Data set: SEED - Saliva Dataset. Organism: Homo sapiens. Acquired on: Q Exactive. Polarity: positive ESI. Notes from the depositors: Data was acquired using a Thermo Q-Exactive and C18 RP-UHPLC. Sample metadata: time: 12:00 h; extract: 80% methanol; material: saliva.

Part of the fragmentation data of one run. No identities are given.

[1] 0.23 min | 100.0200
++++, >60% | 58.998, 77.009, 82.014
+++, 25-60% | 58.954
++, 5-25% | 59.999, 83.015, 95.019
+, <5% | 59.955, 78.010

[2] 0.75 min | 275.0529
++++, >60% | 275.052
++, 5-25% | 70.066, 151.040, 211.129

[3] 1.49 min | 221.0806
++++, >60% | 70.066
+++, 25-60% | 68.885, 84.960, 112.133, 119.049, 155.082, 159.199, 176.982, 177.055, 188.943, 194.991, 204.068

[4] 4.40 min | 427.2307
++++, >60% | 427.229
++, 5-25% | 50.967, 54.958, 59.050, 97.076, 106.114, 203.766, 211.094, 326.660, 348.228, 369.196

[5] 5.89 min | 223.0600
++++, >60% | 163.076
+++, 25-60% | 84.960, 137.060, 145.065, 147.045, 155.975, 176.982, 191.070, 200.971

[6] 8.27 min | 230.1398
++++, >60% | 230.142
+++, 25-60% | 148.087
++, 5-25% | 54.044, 149.071, 189.114

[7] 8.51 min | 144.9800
++++, >60% | 121.966
++, 5-25% | 62.930, 103.956
+, <5% | 122.970, 144.982

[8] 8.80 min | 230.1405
++++, >60% | 230.142
++, 5-25% | 148.087, 189.115, 213.114
